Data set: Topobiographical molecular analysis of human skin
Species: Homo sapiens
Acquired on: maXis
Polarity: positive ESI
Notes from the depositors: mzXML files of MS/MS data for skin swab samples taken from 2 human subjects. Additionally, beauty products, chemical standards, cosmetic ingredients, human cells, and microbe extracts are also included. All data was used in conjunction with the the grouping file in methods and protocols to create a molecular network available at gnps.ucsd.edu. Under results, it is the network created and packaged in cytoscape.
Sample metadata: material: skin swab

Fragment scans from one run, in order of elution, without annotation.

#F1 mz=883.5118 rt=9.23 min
95.0861 | 55; 101.0550 | 33; 107.9625 | 33; 173.1595 | 34; 177.0900 | 51; 225.1617 | 36; 233.0792 | 53; 298.7481 | 38; 337.1030 | 100; 339.1038 | 38; 339.3256 | 55; 365.1325 | 47; 366.1354 | 46; 573.4783 | 38; 721.4680 | 34; 879.6000 | 47; 881.7012 | 37; 881.7433 | 46

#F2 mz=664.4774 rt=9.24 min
115.1106 | 65; 117.0886 | 39; 173.1504 | 31; 174.1573 | 37; 231.1913 | 30; 233.1766 | 30; 269.2427 | 62; 337.1003 | 51; 365.1331 | 100; 366.1372 | 29; 367.1499 | 27; 469.3227 | 39; 655.9908 | 87; 656.4980 | 55; 656.9937 | 54; 658.9924 | 26; 661.4733 | 34; 662.5413 | 29

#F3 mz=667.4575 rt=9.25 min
115.1099 | 11; 117.0893 | 9; 173.1517 | 18; 231.1938 | 11; 233.1768 | 10; 255.1586 | 5; 261.1090 | 6; 289.2365 | 5; 337.1018 | 6; 365.1358 | 9; 366.1419 | 6; 655.9924 | 16; 656.4990 | 12; 657.0002 | 7; 658.4719 | 9; 664.5067 | 93; 665.0101 | 100; 665.5120 | 56

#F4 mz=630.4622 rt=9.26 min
101.0574 | 8; 111.0414 | 7; 215.1246 | 16; 255.1916 | 10; 282.2469 | 8; 283.2566 | 14; 284.2659 | 9; 309.2769 | 15; 310.2828 | 8; 341.2657 | 100; 342.2677 | 34; 343.2706 | 5; 469.3169 | 10; 487.3266 | 8; 488.3272 | 8; 613.4631 | 37; 614.4691 | 8; 615.4744 | 5

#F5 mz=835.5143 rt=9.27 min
101.0569 | 47; 115.0704 | 33; 137.1364 | 33; 151.1051 | 30; 191.1751 | 34; 270.2191 | 28; 309.2827 | 31; 320.2474 | 33; 337.1024 | 44; 338.0996 | 31; 365.1328 | 100; 366.1399 | 37; 509.3063 | 49; 542.3876 | 29; 710.4232 | 31; 833.3375 | 29; 833.5828 | 31; 833.6530 | 47

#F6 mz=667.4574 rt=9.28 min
115.1100 | 9; 117.0889 | 9; 173.1523 | 15; 175.1308 | 3; 231.1932 | 5; 233.1723 | 3; 269.7174 | 4; 289.2372 | 3; 655.9958 | 10; 656.4985 | 9; 656.9974 | 4; 657.5020 | 3; 658.4695 | 3; 658.9711 | 4; 659.4627 | 3; 664.5095 | 100; 665.0116 | 81; 665.5133 | 34

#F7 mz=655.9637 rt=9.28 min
115.1123 | 35; 173.1540 | 100; 231.1958 | 27; 233.1743 | 31; 241.2016 | 25; 269.7200 | 32; 270.2225 | 21; 301.2137 | 36; 309.2771 | 21; 328.2606 | 23; 337.1062 | 26; 338.1059 | 47; 339.1076 | 25; 385.8051 | 24; 401.2212 | 19; 402.2370 | 20; 411.3589 | 39; 653.5032 | 32

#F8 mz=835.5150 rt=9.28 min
102.0648 | 43; 115.1110 | 57; 129.0522 | 43; 175.1268 | 40; 222.1290 | 40; 249.2021 | 42; 337.1020 | 66; 343.1577 | 38; 365.1311 | 100; 418.6678 | 42; 438.2140 | 38; 495.2878 | 94; 563.3516 | 89; 576.5150 | 43; 709.4156 | 74; 795.2159 | 40; 832.6204 | 69; 832.6848 | 40

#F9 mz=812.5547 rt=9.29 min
115.1115 | 6; 117.0903 | 7; 173.1526 | 15; 175.1312 | 6; 231.1933 | 5; 233.1741 | 6; 289.2343 | 3; 311.2198 | 3; 365.1349 | 27; 366.1365 | 9; 369.2600 | 2; 801.1011 | 3; 801.6038 | 3; 808.5878 | 2; 809.6141 | 100; 809.7508 | 3; 810.1147 | 95; 810.6182 | 60

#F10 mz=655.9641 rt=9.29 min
115.1107 | 77; 117.0894 | 53; 173.1530 | 100; 174.1570 | 40; 231.1956 | 93; 232.1913 | 36; 269.7158 | 54; 272.1957 | 37; 289.2348 | 58; 298.7388 | 39; 310.2812 | 38; 327.7589 | 60; 337.1021 | 71; 338.1036 | 52; 379.2455 | 59; 394.8091 | 38; 426.3098 | 37; 652.5342 | 47

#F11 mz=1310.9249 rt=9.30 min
115.1091 | 67; 117.0897 | 100; 173.1492 | 67; 191.1011 | 64; 193.9037 | 58; 201.1178 | 64; 242.8624 | 58; 261.1159 | 83; 294.1603 | 58; 302.1729 | 64; 441.3035 | 72; 469.3185 | 61; 561.4442 | 58; 649.4725 | 75; 669.9612 | 75; 702.5347 | 69; 1307.6804 | 61; 1308.9594 | 81

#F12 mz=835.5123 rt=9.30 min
117.0871 | 36; 135.0029 | 39; 135.0815 | 37; 233.1065 | 36; 342.2671 | 48; 365.1342 | 88; 440.3226 | 39; 455.3210 | 36; 509.3073 | 40; 510.3185 | 45; 563.3503 | 63; 564.3499 | 40; 669.9786 | 60; 709.4105 | 100; 710.4160 | 63; 831.5930 | 61; 832.1132 | 57; 832.6078 | 69

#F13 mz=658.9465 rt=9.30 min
115.1106 | 61; 117.0910 | 19; 173.1521 | 81; 175.1308 | 20; 231.1945 | 47; 233.1707 | 42; 243.1756 | 25; 269.2477 | 19; 269.7178 | 19; 289.2342 | 22; 298.7360 | 28; 299.7404 | 23; 309.2759 | 20; 328.2562 | 30; 401.2282 | 17; 655.9941 | 100; 656.4968 | 82; 657.0031 | 27

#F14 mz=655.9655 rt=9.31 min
115.1101 | 54; 117.0883 | 30; 173.1520 | 100; 175.1306 | 33; 231.1943 | 52; 233.1727 | 55; 241.1982 | 16; 269.7165 | 29; 272.1931 | 16; 291.2098 | 19; 298.7388 | 46; 301.2201 | 16; 307.7415 | 17; 327.7559 | 25; 330.2407 | 16; 338.1053 | 33; 339.1115 | 21; 356.7780 | 26

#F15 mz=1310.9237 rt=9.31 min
115.1103 | 100; 117.0895 | 86; 118.0929 | 61; 135.0999 | 42; 165.1490 | 32; 173.1505 | 88; 250.8966 | 32; 309.3306 | 30; 347.2876 | 36; 372.1586 | 36; 392.8716 | 30; 414.9417 | 33; 591.5100 | 32; 670.4688 | 36; 973.6263 | 32; 973.7442 | 32; 1003.7072 | 32; 1013.8231 | 36

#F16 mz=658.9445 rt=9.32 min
115.1118 | 29; 117.0890 | 22; 173.1522 | 53; 174.1552 | 20; 214.1528 | 19; 231.1927 | 69; 233.1728 | 35; 269.2423 | 26; 269.7176 | 20; 270.2231 | 22; 289.2324 | 20; 298.7369 | 24; 301.2185 | 23; 327.7611 | 32; 330.2387 | 19; 655.9981 | 100; 656.5003 | 75; 656.9974 | 50

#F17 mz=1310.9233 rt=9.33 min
115.0761 | 40; 115.1084 | 52; 117.0909 | 77; 173.1549 | 100; 175.1293 | 37; 337.1068 | 44; 394.9784 | 40; 502.3084 | 34; 629.4175 | 34; 669.4725 | 58; 690.5204 | 37; 694.4995 | 39; 695.5110 | 35; 746.5724 | 35; 753.5311 | 34; 825.6699 | 35; 998.7041 | 44; 1295.6423 | 35

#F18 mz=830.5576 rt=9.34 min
101.0578 | 30; 111.0445 | 32; 129.0536 | 30; 201.1141 | 27; 327.2464 | 28; 341.2695 | 100; 365.1313 | 58; 495.3149 | 26; 541.3708 | 37; 543.2737 | 25; 563.3500 | 58; 670.4629 | 27; 687.4336 | 42; 709.4139 | 39; 813.5709 | 73; 814.5710 | 51; 827.6469 | 43; 828.1315 | 34

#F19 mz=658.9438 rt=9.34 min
115.1102 | 30; 117.0898 | 22; 173.1516 | 98; 214.1566 | 18; 231.1918 | 34; 233.1690 | 23; 269.2458 | 23; 269.7196 | 26; 289.2355 | 22; 299.2368 | 18; 301.2143 | 23; 347.2805 | 24; 365.1349 | 18; 401.2297 | 21; 414.8227 | 20; 655.9971 | 100; 656.4954 | 72; 657.0006 | 42

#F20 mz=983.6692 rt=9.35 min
123.0811 | 13; 278.2153 | 17; 335.2167 | 76; 336.2209 | 22; 365.1292 | 13; 375.2446 | 38; 519.3922 | 13; 671.4832 | 100; 672.4919 | 80; 673.4888 | 21; 685.4608 | 57; 686.4626 | 13; 978.7631 | 18; 979.7625 | 57; 980.7620 | 56; 981.2397 | 14; 981.7492 | 14; 981.7704 | 23

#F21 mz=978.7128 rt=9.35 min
121.0999 | 51; 176.1541 | 35; 277.2152 | 100; 278.2193 | 33; 281.2514 | 43; 295.2245 | 48; 296.2252 | 41; 335.2156 | 74; 351.2532 | 36; 365.1305 | 55; 375.2498 | 39; 631.4834 | 57; 645.4763 | 41; 649.4926 | 65; 671.4836 | 66; 685.4611 | 75; 976.2321 | 35; 976.7480 | 40

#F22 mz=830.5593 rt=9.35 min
111.0428 | 61; 129.0535 | 70; 309.2755 | 57; 327.2509 | 66; 341.2610 | 53; 541.3718 | 60; 543.2751 | 43; 669.4490 | 100; 669.9631 | 54; 670.4194 | 46; 687.4166 | 60; 709.4119 | 56; 786.9999 | 43; 815.5653 | 53; 826.6376 | 74; 827.5944 | 53; 827.6342 | 63; 827.6502 | 66

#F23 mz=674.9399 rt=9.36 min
174.1588 | 6; 249.0573 | 6; 255.2294 | 11; 269.2465 | 8; 281.2430 | 6; 283.2621 | 10; 297.2799 | 7; 332.1450 | 8; 337.1012 | 47; 343.1516 | 9; 360.1770 | 10; 365.1325 | 100; 395.3698 | 8; 666.9634 | 8; 670.9676 | 16; 671.4679 | 9; 671.9666 | 9; 672.4891 | 8

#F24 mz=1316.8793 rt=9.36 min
141.9103 | 18; 232.1993 | 31; 261.1100 | 27; 309.2750 | 25; 338.1080 | 19; 411.4129 | 24; 660.3847 | 21; 661.4632 | 22; 671.5129 | 20; 815.0719 | 22; 1027.2606 | 22; 1162.2950 | 20; 1310.9508 | 23; 1311.9993 | 75; 1312.9896 | 100; 1314.0022 | 67; 1314.1921 | 21; 1314.9799 | 39

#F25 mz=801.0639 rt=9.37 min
115.1116 | 27; 117.0890 | 25; 173.1527 | 56; 231.1925 | 20; 233.1738 | 24; 281.2475 | 14; 298.7382 | 20; 309.2772 | 15; 337.1057 | 33; 352.1471 | 14; 356.7796 | 17; 365.1322 | 100; 366.1360 | 30; 385.7949 | 15; 414.8163 | 17; 798.4716 | 12; 798.6265 | 15; 799.1147 | 13

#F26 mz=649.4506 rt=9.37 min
107.9666 | 4; 117.0904 | 4; 123.1167 | 3; 173.1483 | 3; 233.1713 | 4; 261.1077 | 3; 281.2474 | 4; 337.1036 | 100; 337.1784 | 3; 338.1066 | 16; 339.1082 | 3; 365.1378 | 5; 645.5862 | 3; 646.4761 | 3; 646.5303 | 8; 647.3563 | 3; 647.4396 | 3; 647.5276 | 4

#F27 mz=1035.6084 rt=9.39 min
105.0327 | 49; 135.0006 | 42; 200.8614 | 70; 223.1437 | 43; 305.1698 | 42; 342.1679 | 43; 376.2252 | 60; 403.2644 | 43; 415.2417 | 59; 417.1724 | 42; 421.2552 | 43; 522.3019 | 47; 522.6246 | 45; 685.4716 | 53; 691.5004 | 100; 692.5157 | 55; 997.6977 | 60; 1033.6969 | 45

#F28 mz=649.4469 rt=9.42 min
115.1110 | 2; 129.0794 | 2; 141.1102 | 4; 177.1321 | 3; 213.1921 | 2; 255.2295 | 3; 297.2817 | 3; 298.7301 | 2; 307.1595 | 3; 309.2020 | 2; 332.1470 | 2; 337.1023 | 100; 338.1035 | 21; 339.1137 | 2; 365.1353 | 3; 646.5435 | 3; 647.1234 | 3; 647.4930 | 3

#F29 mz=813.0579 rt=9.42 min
115.1099 | 10; 117.0901 | 7; 159.1358 | 3; 173.1522 | 24; 174.1568 | 3; 175.1317 | 6; 231.1944 | 7; 233.1756 | 7; 365.1347 | 26; 366.1380 | 9; 371.2367 | 2; 801.1031 | 4; 801.6057 | 4; 802.1042 | 3; 809.6158 | 85; 810.1168 | 100; 810.6191 | 66; 811.1204 | 31

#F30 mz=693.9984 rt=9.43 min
116.0794 | 57; 117.0879 | 73; 159.1318 | 77; 203.0681 | 45; 255.2269 | 50; 337.1080 | 75; 351.2115 | 47; 365.1330 | 73; 381.1128 | 80; 382.1084 | 47; 391.2895 | 43; 685.5065 | 60; 687.4873 | 43; 690.6255 | 48; 691.5102 | 93; 691.5781 | 100; 691.6374 | 63; 691.7947 | 52

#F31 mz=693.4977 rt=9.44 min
116.1137 | 28; 117.0900 | 75; 173.1543 | 92; 175.1313 | 47; 231.1967 | 34; 255.2316 | 40; 297.1792 | 31; 337.1055 | 29; 353.0741 | 29; 365.1357 | 100; 685.0142 | 53; 685.5158 | 46; 686.0134 | 34; 690.4950 | 44; 690.6210 | 72; 691.5182 | 52; 691.5815 | 33; 691.6318 | 42

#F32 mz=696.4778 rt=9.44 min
115.1100 | 10; 119.0803 | 6; 173.1542 | 23; 175.1317 | 9; 263.2321 | 8; 282.2787 | 6; 337.1007 | 18; 338.1053 | 12; 356.2820 | 6; 381.1064 | 8; 419.9669 | 7; 685.0245 | 8; 685.5208 | 9; 686.0334 | 7; 693.5327 | 100; 694.0305 | 63; 694.5342 | 43; 694.9425 | 8

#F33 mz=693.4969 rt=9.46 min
115.0725 | 34; 115.1118 | 37; 117.0897 | 47; 173.1524 | 89; 231.1919 | 24; 233.1738 | 31; 255.2310 | 34; 269.7202 | 31; 298.7393 | 54; 327.7594 | 29; 365.1296 | 61; 381.1023 | 29; 381.1845 | 24; 685.0173 | 85; 685.5178 | 100; 690.5038 | 28; 690.6281 | 24; 691.5083 | 53

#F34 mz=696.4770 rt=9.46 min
115.1118 | 8; 117.0897 | 7; 173.1523 | 21; 231.1934 | 5; 233.1695 | 5; 269.7171 | 4; 311.2147 | 5; 337.1061 | 5; 338.1046 | 4; 365.1395 | 4; 381.1046 | 5; 561.4026 | 4; 685.0129 | 8; 685.5188 | 13; 687.9886 | 6; 693.5317 | 100; 694.0325 | 86; 694.5286 | 46

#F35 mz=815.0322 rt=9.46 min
115.1114 | 7; 173.1528 | 9; 185.1292 | 2; 231.1945 | 4; 311.2179 | 4; 337.1006 | 3; 365.1360 | 4; 371.2411 | 4; 485.3360 | 3; 561.3915 | 2; 603.4152 | 3; 810.6085 | 7; 811.1191 | 14; 811.6161 | 4; 812.0911 | 94; 812.5939 | 100; 813.0958 | 54; 813.4666 | 3

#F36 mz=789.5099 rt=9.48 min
177.0902 | 40; 178.0999 | 31; 232.1812 | 28; 267.1507 | 28; 279.0840 | 55; 309.2762 | 32; 337.0992 | 74; 338.1005 | 28; 365.1295 | 38; 377.1919 | 34; 408.2897 | 28; 453.3906 | 33; 597.4314 | 31; 643.5164 | 28; 672.8483 | 28; 782.8059 | 28; 787.5508 | 33; 787.6125 | 100

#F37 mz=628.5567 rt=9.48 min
93.0670 | 12; 99.0436 | 11; 122.1038 | 10; 126.1371 | 12; 177.1610 | 11; 279.2313 | 14; 281.2457 | 100; 282.2506 | 24; 283.1519 | 12; 283.2616 | 19; 295.2618 | 30; 297.1168 | 11; 313.2771 | 18; 375.3406 | 20; 592.5250 | 17; 611.5589 | 28; 612.5610 | 16; 626.4809 | 21

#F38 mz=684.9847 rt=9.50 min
115.1093 | 66; 117.0882 | 42; 173.1513 | 78; 221.0430 | 40; 231.1934 | 57; 289.2364 | 33; 298.7376 | 76; 301.2121 | 42; 309.2731 | 46; 337.0987 | 38; 365.1331 | 100; 366.1399 | 62; 367.1372 | 78; 427.2560 | 34; 669.5256 | 34; 682.6254 | 33; 682.8354 | 35; 683.0211 | 43

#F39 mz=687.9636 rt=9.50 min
117.0882 | 26; 173.1516 | 100; 174.1530 | 14; 175.1294 | 13; 231.1962 | 13; 241.0681 | 23; 269.7162 | 26; 291.2114 | 16; 298.7387 | 24; 327.7538 | 18; 330.2394 | 18; 356.7808 | 13; 385.7982 | 15; 405.3165 | 12; 684.4910 | 12; 685.0148 | 80; 685.5150 | 42; 686.0229 | 21

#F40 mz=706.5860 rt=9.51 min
173.1498 | 4; 227.1973 | 3; 228.1986 | 3; 255.2301 | 4; 269.2447 | 3; 283.2628 | 14; 284.2657 | 3; 309.2769 | 2; 365.1342 | 100; 366.1376 | 20; 367.1422 | 4; 425.2794 | 2; 530.8965 | 2; 695.4926 | 2; 703.9833 | 2; 704.4959 | 5; 704.5964 | 4

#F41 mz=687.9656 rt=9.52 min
115.1100 | 36; 117.0897 | 30; 173.1520 | 64; 175.1309 | 21; 195.0615 | 23; 231.1934 | 54; 233.1742 | 31; 243.1716 | 22; 269.7173 | 51; 281.2481 | 18; 289.2328 | 22; 298.7398 | 24; 327.7561 | 19; 356.7740 | 20; 669.5186 | 22; 685.0203 | 91; 685.5162 | 100; 686.0143 | 60

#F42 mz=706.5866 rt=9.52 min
141.1122 | 4; 173.1526 | 3; 227.1959 | 3; 231.1917 | 4; 255.2289 | 3; 261.1057 | 4; 269.7157 | 2; 283.2602 | 15; 284.2625 | 3; 344.1595 | 3; 365.1335 | 100; 366.1371 | 23; 367.1411 | 4; 689.5889 | 4; 703.9842 | 7; 704.4944 | 6; 704.6050 | 3; 704.9873 | 3

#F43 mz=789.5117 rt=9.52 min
145.0562 | 38; 173.1491 | 53; 189.0881 | 56; 233.0785 | 51; 251.0899 | 49; 254.1439 | 37; 261.1068 | 56; 267.1566 | 53; 267.2311 | 49; 279.0835 | 56; 337.1025 | 57; 365.1322 | 44; 487.3073 | 37; 505.2768 | 48; 617.4097 | 43; 786.5856 | 100; 787.5801 | 54; 787.6207 | 68

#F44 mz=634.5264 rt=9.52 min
129.9819 | 21; 141.1086 | 21; 227.1970 | 26; 247.0188 | 22; 255.2316 | 100; 256.2323 | 23; 269.2425 | 19; 281.2403 | 30; 283.2618 | 21; 291.1225 | 20; 307.2648 | 19; 337.0972 | 62; 572.4586 | 29; 631.0441 | 22; 631.4678 | 24; 631.5130 | 25; 631.5547 | 20; 632.5784 | 25

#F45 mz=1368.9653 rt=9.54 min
115.1102 | 51; 117.0866 | 83; 119.0867 | 31; 173.1520 | 100; 175.1347 | 31; 231.1224 | 32; 231.1909 | 39; 249.0639 | 32; 271.0140 | 33; 337.1086 | 43; 344.8096 | 32; 365.1304 | 41; 452.8170 | 31; 454.2820 | 33; 459.3855 | 32; 550.4465 | 32; 809.4127 | 31; 1367.3795 | 33

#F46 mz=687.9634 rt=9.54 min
115.1113 | 17; 173.1516 | 77; 214.1578 | 14; 231.1917 | 29; 233.1747 | 17; 269.7191 | 18; 272.1960 | 13; 289.2333 | 20; 291.2152 | 12; 295.2592 | 14; 356.7788 | 16; 359.2589 | 15; 365.1353 | 13; 414.8363 | 13; 619.4435 | 12; 685.0157 | 100; 685.5177 | 93; 686.0186 | 45

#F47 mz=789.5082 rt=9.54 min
187.0699 | 61; 207.0950 | 63; 233.0789 | 70; 235.0934 | 63; 251.0862 | 44; 269.7162 | 42; 279.0911 | 46; 283.2627 | 58; 297.0965 | 52; 328.2596 | 39; 337.0999 | 100; 365.1367 | 51; 375.9357 | 41; 506.2806 | 54; 617.4023 | 55; 698.4792 | 44; 786.5881 | 51; 787.5655 | 45

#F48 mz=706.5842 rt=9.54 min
163.0750 | 3; 173.1539 | 4; 227.1968 | 5; 251.1613 | 4; 255.2325 | 4; 261.1112 | 3; 269.2448 | 3; 283.2606 | 10; 309.2040 | 2; 310.2789 | 3; 347.2690 | 3; 365.1342 | 100; 366.1359 | 28; 685.0074 | 2; 703.9877 | 2; 704.4906 | 5; 704.5787 | 3; 704.9950 | 4

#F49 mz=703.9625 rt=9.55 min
163.0733 | 7; 173.1507 | 3; 227.1999 | 5; 243.0968 | 2; 255.2335 | 4; 261.1042 | 3; 283.2626 | 10; 309.2779 | 4; 337.1026 | 3; 343.1524 | 2; 365.1349 | 100; 366.1404 | 13; 367.1473 | 2; 699.9920 | 6; 700.4976 | 3; 700.9894 | 4; 701.4846 | 2; 702.2134 | 3

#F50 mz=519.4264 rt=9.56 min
98.9826 | 100; 105.0304 | 19; 141.1624 | 77; 171.0154 | 19; 177.0875 | 25; 178.0926 | 17; 239.1358 | 68; 240.1436 | 23; 273.2017 | 15; 277.9319 | 18; 301.9138 | 19; 377.2031 | 17; 378.1945 | 28; 379.2975 | 41; 380.3019 | 43; 477.3098 | 17; 478.3065 | 17; 516.3677 | 16

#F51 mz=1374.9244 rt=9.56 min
97.0954 | 23; 115.1111 | 34; 173.1474 | 23; 261.1139 | 20; 271.2401 | 24; 281.2450 | 41; 309.2854 | 20; 338.1147 | 24; 470.0103 | 21; 589.4645 | 29; 596.8267 | 20; 698.9988 | 29; 903.5739 | 23; 1105.7943 | 24; 1370.0298 | 100; 1371.0265 | 70; 1372.0364 | 54; 1373.0590 | 49

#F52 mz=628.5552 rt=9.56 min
95.0881 | 12; 113.0564 | 6; 117.0905 | 11; 199.1631 | 8; 253.2212 | 8; 279.2334 | 9; 281.2455 | 100; 282.2489 | 17; 283.2610 | 13; 295.2593 | 16; 296.2578 | 6; 309.2784 | 9; 341.2598 | 8; 611.5550 | 14; 612.5546 | 9; 613.5362 | 8; 614.5339 | 12; 626.4893 | 9

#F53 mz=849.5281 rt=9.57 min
130.0280 | 33; 283.3502 | 100; 307.3541 | 49; 327.3288 | 31; 337.2098 | 31; 341.3756 | 56; 365.2515 | 47; 379.4174 | 37; 519.6218 | 52; 698.6978 | 39; 723.6536 | 72; 724.6605 | 46; 725.6714 | 39; 755.4592 | 32; 815.8320 | 32; 846.8715 | 46; 846.9540 | 53; 847.9310 | 46

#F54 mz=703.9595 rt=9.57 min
163.1264 | 5; 173.2084 | 3; 175.2061 | 3; 227.2712 | 5; 281.3311 | 5; 283.3529 | 4; 309.3750 | 5; 310.3850 | 3; 337.2085 | 3; 343.2576 | 4; 344.2683 | 3; 360.2965 | 4; 365.2494 | 100; 366.2528 | 17; 700.2074 | 4; 700.7153 | 10; 701.7076 | 3; 701.7648 | 5

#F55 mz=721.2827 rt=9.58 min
115.1433 | 44; 147.1632 | 48; 155.1538 | 52; 177.1435 | 78; 188.2068 | 52; 215.2098 | 44; 223.1609 | 43; 245.2927 | 43; 263.7933 | 46; 283.3526 | 100; 308.3630 | 69; 310.1674 | 48; 323.6571 | 50; 368.3864 | 43; 383.2422 | 44; 688.2109 | 44; 702.8103 | 48; 718.7858 | 61

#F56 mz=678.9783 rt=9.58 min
117.1272 | 2; 173.2074 | 3; 177.1429 | 4; 255.3118 | 2; 283.3490 | 4; 337.2096 | 48; 337.4171 | 2; 338.2126 | 9; 365.2505 | 100; 366.2553 | 25; 367.2567 | 2; 663.6538 | 2; 676.6951 | 4; 676.7551 | 3; 676.8253 | 3

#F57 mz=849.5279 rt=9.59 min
125.1320 | 45; 147.1553 | 55; 283.3555 | 58; 293.2313 | 47; 337.2071 | 100; 341.3845 | 64; 365.2438 | 84; 395.0766 | 47; 509.4711 | 60; 535.6303 | 44; 549.6619 | 69; 615.6855 | 44; 698.6930 | 78; 719.9992 | 44; 723.6577 | 100; 825.2017 | 45; 845.8841 | 80; 847.8778 | 58

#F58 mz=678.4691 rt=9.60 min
173.2050 | 2; 255.3125 | 3; 261.1902 | 3; 269.3340 | 3; 283.3519 | 5; 337.2098 | 57; 338.2112 | 11; 339.2149 | 3; 365.2504 | 100; 366.2544 | 27; 367.2581 | 2; 675.7309 | 2; 676.6953 | 3; 676.8155 | 5

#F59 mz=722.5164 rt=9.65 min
109.0683 | 27; 115.1088 | 26; 117.0913 | 59; 174.1363 | 25; 231.1916 | 25; 276.1141 | 26; 283.2627 | 100; 309.2466 | 27; 337.0981 | 30; 381.1071 | 77; 409.3032 | 30; 548.3075 | 27; 587.4637 | 63; 588.4481 | 26; 591.4938 | 36; 599.2818 | 34; 719.5506 | 37; 720.6421 | 47

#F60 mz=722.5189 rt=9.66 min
115.1087 | 60; 173.1515 | 100; 175.1306 | 53; 231.1966 | 84; 269.7192 | 51; 283.2637 | 95; 284.2612 | 44; 298.2763 | 42; 310.2786 | 39; 329.2037 | 44; 337.1008 | 52; 365.1309 | 51; 381.1095 | 82; 383.0967 | 48; 714.0355 | 51; 714.5381 | 42; 719.6229 | 85; 720.6374 | 81

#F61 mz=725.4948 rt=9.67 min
117.0893 | 14; 173.1519 | 9; 175.1283 | 8; 231.1933 | 9; 233.1723 | 9; 283.2624 | 10; 297.2723 | 8; 337.1007 | 40; 365.1350 | 27; 381.1065 | 8; 521.1884 | 8; 591.4966 | 9; 715.0304 | 12; 722.3242 | 17; 722.5496 | 100; 723.0527 | 83; 723.3257 | 19; 723.5561 | 47

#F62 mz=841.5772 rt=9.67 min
117.0871 | 13; 173.1484 | 28; 227.1988 | 28; 231.1942 | 10; 269.2406 | 11; 337.1033 | 16; 338.1055 | 14; 341.2648 | 12; 362.8939 | 11; 365.1312 | 19; 429.2405 | 10; 837.6138 | 11; 838.1319 | 13; 838.6327 | 99; 839.1363 | 100; 839.5207 | 10; 839.6376 | 65; 839.7174 | 12

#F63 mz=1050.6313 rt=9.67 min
107.9657 | 100; 120.9881 | 57; 189.1654 | 62; 193.1290 | 55; 226.9430 | 87; 288.9760 | 55; 309.2769 | 60; 330.1748 | 60; 365.1397 | 55; 669.9532 | 55; 698.9758 | 55; 705.4719 | 60; 709.4115 | 97; 725.4509 | 65; 778.4900 | 55; 817.5889 | 65; 1045.7063 | 60; 1048.7063 | 78

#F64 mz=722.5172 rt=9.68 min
115.1104 | 56; 117.0889 | 77; 173.1515 | 75; 175.1321 | 61; 231.1905 | 55; 233.1695 | 46; 283.2606 | 82; 337.1046 | 69; 365.1375 | 32; 382.1080 | 39; 407.2946 | 50; 424.3333 | 35; 545.3554 | 40; 714.0360 | 100; 714.5408 | 40; 719.5349 | 47; 719.6240 | 39; 720.6249 | 44

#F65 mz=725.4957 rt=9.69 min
115.1103 | 12; 117.0889 | 10; 173.1519 | 8; 175.1318 | 4; 283.2612 | 6; 284.2640 | 5; 327.7581 | 5; 337.1030 | 9; 371.2335 | 4; 714.0392 | 6; 714.5360 | 7; 715.0453 | 6; 721.6262 | 4; 722.3156 | 8; 722.5513 | 77; 723.0540 | 100; 723.1443 | 5; 723.5563 | 59

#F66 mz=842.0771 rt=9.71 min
115.1105 | 5; 117.0896 | 16; 173.1513 | 16; 227.1983 | 6; 231.1906 | 14; 233.1715 | 8; 337.1019 | 13; 341.2659 | 7; 541.4189 | 6; 662.6133 | 5; 838.5061 | 6; 838.6310 | 66; 839.1370 | 100; 839.2725 | 6; 839.5540 | 8; 839.6383 | 84; 840.1393 | 25; 840.3955 | 5

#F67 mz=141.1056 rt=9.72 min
98.0699 | 46; 112.0859 | 100; 112.1455 | 7; 113.0886 | 16; 115.9627 | 9; 121.0372 | 24; 139.0832 | 14

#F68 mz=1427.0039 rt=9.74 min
115.1097 | 100; 117.0973 | 29; 135.1001 | 30; 165.9216 | 35; 173.1174 | 30; 173.1523 | 51; 231.0018 | 29; 259.9299 | 35; 300.0789 | 35; 365.1387 | 54; 369.7938 | 32; 439.8266 | 30; 575.8952 | 35; 682.6011 | 36; 825.6889 | 39; 904.5069 | 32; 1116.1791 | 33; 1267.8784 | 32

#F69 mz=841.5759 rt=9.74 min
115.1116 | 10; 116.1127 | 4; 117.0904 | 10; 173.1535 | 21; 174.1530 | 4; 175.1297 | 5; 227.1996 | 6; 231.1940 | 12; 241.2170 | 4; 251.1879 | 4; 337.1033 | 4; 341.2566 | 4; 428.3198 | 4; 728.5167 | 3; 830.1398 | 4; 838.6350 | 72; 839.1364 | 100; 839.6382 | 56

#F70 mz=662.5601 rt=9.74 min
95.0900 | 13; 191.1672 | 14; 227.1948 | 32; 228.1951 | 25; 241.2069 | 14; 255.2312 | 62; 266.8606 | 14; 269.2436 | 20; 270.2327 | 16; 277.7158 | 17; 281.2468 | 36; 283.2618 | 100; 284.2655 | 39; 330.7430 | 15; 336.7614 | 15; 337.1022 | 20; 645.5679 | 17; 660.5745 | 39

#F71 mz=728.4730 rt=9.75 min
115.1112 | 8; 117.0877 | 4; 173.1528 | 8; 214.1516 | 4; 231.1944 | 6; 301.2202 | 3; 309.2741 | 4; 337.0931 | 2; 365.1312 | 2; 387.2701 | 3; 429.2920 | 3; 717.0137 | 3; 717.9963 | 3; 724.5654 | 8; 725.0314 | 81; 725.5327 | 100; 726.0331 | 55; 726.5336 | 20

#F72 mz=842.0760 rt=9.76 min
115.1103 | 13; 117.0898 | 9; 173.1535 | 26; 174.1588 | 4; 175.1292 | 9; 176.1335 | 5; 185.1351 | 5; 231.1936 | 9; 233.1711 | 5; 241.2144 | 4; 305.2360 | 4; 337.0957 | 4; 445.3181 | 4; 838.6375 | 68; 838.7946 | 5; 839.1359 | 100; 839.6389 | 47; 840.1380 | 17

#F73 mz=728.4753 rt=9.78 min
115.1099 | 7; 117.0911 | 2; 173.1505 | 7; 174.1566 | 3; 185.1329 | 2; 231.1956 | 4; 272.1935 | 2; 371.2424 | 2; 429.2819 | 2; 717.0182 | 3; 724.5609 | 3; 725.0308 | 55; 725.5320 | 100; 726.0332 | 60; 726.5335 | 13

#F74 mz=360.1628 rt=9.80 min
105.0321 | 31; 107.0368 | 3; 107.9665 | 2; 116.0536 | 3; 163.0741 | 100; 164.0764 | 11
